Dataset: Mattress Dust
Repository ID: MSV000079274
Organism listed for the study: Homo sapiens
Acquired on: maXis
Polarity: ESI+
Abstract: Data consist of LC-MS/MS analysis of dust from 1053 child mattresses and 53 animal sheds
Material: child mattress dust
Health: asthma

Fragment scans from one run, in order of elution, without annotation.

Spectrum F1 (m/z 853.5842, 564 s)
Vs over 50%: 853.586.

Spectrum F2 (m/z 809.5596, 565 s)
W up to 4%: 184.070. Vs over 50%: 809.559.

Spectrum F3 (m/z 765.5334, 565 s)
Vs over 50%: 765.534.

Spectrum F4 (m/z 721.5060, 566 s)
W up to 4%: 133.090. Vs over 50%: 721.505.

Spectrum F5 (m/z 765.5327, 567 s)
Vs over 50%: 765.534.

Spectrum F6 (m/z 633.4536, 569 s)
Vs over 50%: 633.455.

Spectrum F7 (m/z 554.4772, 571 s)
W up to 4%: 201.135. M 4 to 15%: 109.102, 200.137. S 15 to 50%: 312.297, 554.478. Vs over 50%: 199.133, 311.294.

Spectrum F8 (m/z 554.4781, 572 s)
W up to 4%: 155.109, 313.300. M 4 to 15%: 109.101, 200.136. S 15 to 50%: 312.297, 554.476. Vs over 50%: 199.133, 311.295.

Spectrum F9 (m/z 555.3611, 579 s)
W up to 4%: 200.134, 221.134. M 4 to 15%: 133.087, 177.112, 312.297, 377.207, 553.271. S 15 to 50%: 199.133, 311.295. Vs over 50%: 555.361.

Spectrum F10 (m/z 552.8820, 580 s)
S 15 to 50%: 133.084, 144.078, 188.105. Vs over 50%: 199.132, 311.293.

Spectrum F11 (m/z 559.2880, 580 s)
W up to 4%: 142.940, 479.331, 555.860, 556.862. M 4 to 15%: 439.338, 556.365. Vs over 50%: 559.288.

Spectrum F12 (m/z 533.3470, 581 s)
M 4 to 15%: 133.084, 333.184, 435.368. S 15 to 50%: 457.350. Vs over 50%: 533.346.

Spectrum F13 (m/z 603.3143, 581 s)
W up to 4%: 142.941, 325.212, 484.370, 523.353. M 4 to 15%: 483.364. Vs over 50%: 603.314.

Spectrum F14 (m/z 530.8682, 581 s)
Vs over 50%: 133.088, 144.079, 166.093, 177.113, 529.328.

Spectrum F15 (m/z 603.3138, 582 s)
W up to 4%: 484.366, 523.355, 524.359. M 4 to 15%: 483.368. Vs over 50%: 603.314.

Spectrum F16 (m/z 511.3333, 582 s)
W up to 4%: 289.163. M 4 to 15%: 133.085. Vs over 50%: 511.333.

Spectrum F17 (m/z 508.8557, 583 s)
S 15 to 50%: 144.075, 166.089, 333.192. Vs over 50%: 133.085, 188.102.

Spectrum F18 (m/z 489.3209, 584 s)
M 4 to 15%: 133.087, 333.185, 377.215. Vs over 50%: 489.321.

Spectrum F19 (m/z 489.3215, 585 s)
M 4 to 15%: 133.085, 289.163, 421.236, 481.265. Vs over 50%: 489.321.

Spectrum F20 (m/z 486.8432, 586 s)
S 15 to 50%: 133.087, 367.356, 437.240. Vs over 50%: 144.076, 177.115, 333.191, 377.213, 485.341.

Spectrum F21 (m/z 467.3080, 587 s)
M 4 to 15%: 133.085, 144.076, 177.114, 281.246, 310.278. S 15 to 50%: 309.278. Vs over 50%: 467.308.

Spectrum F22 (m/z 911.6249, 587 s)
M 4 to 15%: 911.493. Vs over 50%: 911.628.

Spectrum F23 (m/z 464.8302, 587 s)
S 15 to 50%: 144.077, 177.113, 377.212. Vs over 50%: 309.279.

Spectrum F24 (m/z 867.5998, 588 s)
M 4 to 15%: 867.471. Vs over 50%: 867.602.

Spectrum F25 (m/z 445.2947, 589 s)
Vs over 50%: 445.295.

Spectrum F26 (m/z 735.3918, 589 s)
M 4 to 15%: 735.516. Vs over 50%: 735.394.

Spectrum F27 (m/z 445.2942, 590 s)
Vs over 50%: 445.293.

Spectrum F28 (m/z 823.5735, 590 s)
W up to 4%: 133.085, 184.071. Vs over 50%: 823.574.

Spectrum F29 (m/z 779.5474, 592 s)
M 4 to 15%: 184.073. Vs over 50%: 779.548.

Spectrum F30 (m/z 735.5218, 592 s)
W up to 4%: 184.072. Vs over 50%: 735.522.

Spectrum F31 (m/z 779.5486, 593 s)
W up to 4%: 133.088. M 4 to 15%: 184.073. Vs over 50%: 779.549.

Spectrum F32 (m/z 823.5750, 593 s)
W up to 4%: 823.431. Vs over 50%: 823.573.

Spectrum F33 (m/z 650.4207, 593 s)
M 4 to 15%: 133.087, 166.091, 289.164, 297.277, 311.294, 648.473. S 15 to 50%: 647.465. Vs over 50%: 650.418.

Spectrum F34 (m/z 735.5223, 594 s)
W up to 4%: 177.109. Vs over 50%: 735.523.

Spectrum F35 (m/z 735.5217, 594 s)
W up to 4%: 184.073. Vs over 50%: 735.522.

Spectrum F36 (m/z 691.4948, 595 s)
W up to 4%: 311.298. Vs over 50%: 691.495.

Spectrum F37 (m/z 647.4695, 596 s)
W up to 4%: 133.084. Vs over 50%: 647.470.

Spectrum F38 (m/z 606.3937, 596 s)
M 4 to 15%: 144.077, 166.089, 177.114. S 15 to 50%: 603.442, 604.443. Vs over 50%: 606.394.

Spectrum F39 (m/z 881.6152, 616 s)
Vs over 50%: 881.614.

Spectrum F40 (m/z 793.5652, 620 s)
Vs over 50%: 793.564.
